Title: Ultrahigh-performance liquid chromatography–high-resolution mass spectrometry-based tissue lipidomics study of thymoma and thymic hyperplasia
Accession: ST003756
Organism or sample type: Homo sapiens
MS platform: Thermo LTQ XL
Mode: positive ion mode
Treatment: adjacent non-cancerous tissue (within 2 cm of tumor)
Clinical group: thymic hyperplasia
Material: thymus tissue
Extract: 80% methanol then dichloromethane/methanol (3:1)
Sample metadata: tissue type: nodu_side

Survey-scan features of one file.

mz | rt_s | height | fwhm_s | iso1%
110.060 | 7 | 7.1e3 | 28 | -
200.148 | 10 | 3.9e3 | 8 | -
129.102 | 11 | 2.9e3 | 18 | -
338.325 | 18 | 4.1e3 | 14 | -
144.982 | 18 | 2.9e3 | 21 | -
429.366 | 21 | 3.2e3 | 8 | -
384.356 | 22 | 1.2e4 | 29 | -
485.466 | 22 | 7.3e3 | 13 | 34
429.437 | 22 | 3.6e3 | 9 | -
860.899 | 22 | 3.4e3 | 10 | -
452.384 | 23 | 1.1e4 | 28 | -
198.284 | 23 | 6.9e3 | 8 | -
429.448 | 23 | 4.4e3 | 10 | -
429.396 | 24 | 1.2e4 | 7 | -
331.340 | 24 | 3.6e3 | 9 | -
767.687 | 25 | 3.6e3 | 8 | -
429.384 | 25 | 3.5e3 | 22 | -
675.675 | 25 | 3.5e3 | 10 | 56
358.368 | 26 | 3.5e4 | 13 | 17
429.420 | 26 | 1.4e4 | 6 | -
382.332 | 26 | 1.3e4 | 13 | 18
412.378 | 26 | 1.1e4 | 11 | 32
356.352 | 26 | 7.4e3 | 21 | 23
368.425 | 26 | 6.5e3 | 11 | 30
356.316 | 26 | 5.2e3 | 29 | -
388.393 | 26 | 4.4e3 | 12 | -
875.574 | 26 | 2.9e3 | 10 | -
330.337 | 27 | 2.1e4 | 18 | -
102.129 | 27 | 1.1e4 | 12 | -
443.394 | 27 | 7.1e3 | 10 | -
606.368 | 28 | 1.9e4 | 5 | 54
672.407 | 28 | 1.9e4 | 6 | 71
650.394 | 28 | 1.7e4 | 5 | 74
716.433 | 28 | 1.3e4 | 6 | -
760.462 | 28 | 5.3e3 | 4 | 91
716.933 | 28 | 5.3e3 | 4 | -
527.660 | 28 | 4.7e3 | 5 | -
782.472 | 28 | 4.2e3 | 6 | -
542.670 | 28 | 4.0e3 | 4 | -
202.180 | 29 | 2.5e4 | 5 | -
564.357 | 29 | 2.5e4 | 7 | -
144.102 | 29 | 2.4e4 | 6 | -
106.086 | 29 | 2.1e4 | 5 | -
694.421 | 29 | 1.7e4 | 5 | 62
650.402 | 29 | 1.3e4 | 7 | -
429.170 | 29 | 1.3e4 | 5 | 58
562.341 | 29 | 1.2e4 | 4 | 44
738.446 | 29 | 1.0e4 | 5 | 61
540.330 | 29 | 1.0e4 | 5 | 45
443.420 | 29 | 8.5e3 | 9 | -
421.259 | 29 | 6.4e3 | 5 | -
696.436 | 29 | 5.3e3 | 4 | -
533.203 | 29 | 4.9e3 | 4 | -
498.311 | 29 | 4.4e3 | 4 | -
695.434 | 29 | 4.4e3 | 4 | -
496.304 | 29 | 4.0e3 | 4 | -
532.699 | 29 | 4.0e3 | 5 | -
415.168 | 30 | 4.7e4 | 5 | 14
132.077 | 30 | 3.7e4 | 5 | -
172.170 | 30 | 3.0e4 | 5 | -
141.113 | 30 | 2.7e4 | 4 | -
372.259 | 30 | 2.1e4 | 5 | -
159.028 | 30 | 2.1e4 | 4 | -
628.381 | 30 | 1.7e4 | 6 | 52
608.384 | 30 | 1.6e4 | 8 | -
584.355 | 30 | 1.5e4 | 6 | 37
151.097 | 30 | 1.4e4 | 5 | -
437.234 | 30 | 1.1e4 | 6 | -
121.039 | 30 | 1.1e4 | 5 | -
200.147 | 30 | 1.0e4 | 13 | -
652.410 | 30 | 9.0e3 | 7 | -
416.284 | 30 | 8.1e3 | 5 | -
338.333 | 30 | 7.6e3 | 10 | -
146.117 | 30 | 5.9e3 | 4 | -
592.370 | 30 | 5.7e3 | 4 | -
115.086 | 30 | 3.2e3 | 5 | -
306.264 | 31 | 4.2e4 | 4 | -
166.087 | 31 | 3.4e4 | 5 | -
393.210 | 31 | 3.3e4 | 5 | -
422.302 | 31 | 2.8e4 | 5 | -
168.123 | 31 | 2.8e4 | 5 | -
453.208 | 31 | 2.1e4 | 6 | -
357.233 | 31 | 2.0e4 | 5 | 30
173.079 | 31 | 1.6e4 | 6 | -
273.168 | 31 | 1.4e4 | 3 | -
175.002 | 31 | 1.3e4 | 4 | -
541.211 | 31 | 1.3e4 | 8 | -
186.149 | 31 | 1.1e4 | 7 | -
148.657 | 31 | 7.9e3 | 9 | -
209.139 | 31 | 7.5e3 | 5 | -
196.154 | 31 | 6.5e3 | 3 | -
636.397 | 31 | 6.4e3 | 6 | -
430.416 | 31 | 6.3e3 | 8 | -
347.204 | 31 | 6.3e3 | 5 | -
226.166 | 31 | 4.8e3 | 5 | -
172.134 | 32 | 3.1e4 | 5 | -
100.075 | 32 | 2.5e4 | 6 | -
244.191 | 32 | 1.9e4 | 5 | -
446.252 | 32 | 1.4e4 | 12 | -
134.063 | 32 | 1.2e4 | 5 | -
